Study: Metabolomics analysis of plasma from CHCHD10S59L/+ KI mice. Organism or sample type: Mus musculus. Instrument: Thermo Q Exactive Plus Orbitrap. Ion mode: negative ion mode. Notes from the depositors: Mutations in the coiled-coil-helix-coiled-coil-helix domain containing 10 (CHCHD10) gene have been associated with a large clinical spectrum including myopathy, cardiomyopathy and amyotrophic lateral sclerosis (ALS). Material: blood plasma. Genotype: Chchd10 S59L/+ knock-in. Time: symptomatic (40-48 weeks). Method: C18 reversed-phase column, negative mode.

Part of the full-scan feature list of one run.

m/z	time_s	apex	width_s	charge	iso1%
241.145	643	7.1e5	5	-	-
305.062	643	2.3e5	3	-	-
241.106	644	4.2e5	3	1	14
211.058	644	5.4e5	9	-	-
448.948	644	2.1e5	3	-	-
280.967	644	2.1e5	6	-	-
185.118	644	1.8e5	4	-	-
285.171	644	3.2e5	5	1	18
207.102	645	2.2e5	3	-	-
253.145	645	4.5e5	3	1	17
305.138	645	2.8e5	4	-	-
153.128	645	1.8e5	3	-	-
453.248	646	2.5e5	2	1	25
197.118	646	8.0e5	3	1	14
373.086	646	7.6e5	4	-	-
367.069	646	5.3e5	3	1	18
393.229	646	2.7e5	3	-	-
326.234	646	2.6e5	3	-	-
475.230	646	2.0e5	3	-	-
295.070	646	1.8e5	3	-	-
299.082	646	7.8e5	3	1	17
271.156	646	3.3e5	4	1	22
435.057	646	3.0e5	3	1	22
441.074	646	2.6e5	4	-	-
308.224	646	2.5e5	3	-	-
310.203	647	5.0e5	4	1	21
337.037	647	2.9e5	4	-	-
121.028	647	2.2e5	65	-	-
311.177	647	6.2e5	3	1	21
269.176	647	2.6e5	3	-	-
301.156	647	2.0e5	3	-	-
221.082	648	3.7e5	3	1	20
117.918	648	7.0e5	2	-	-
245.140	648	2.9e5	8	-	-
183.102	648	1.7e5	12	-	-
118.926	649	3.2e5	2	-	-
323.050	649	1.9e5	9	-	-
287.151	649	7.7e5	4	1	15
377.071	649	5.4e5	7	-	-
343.159	649	5.1e5	4	1	25
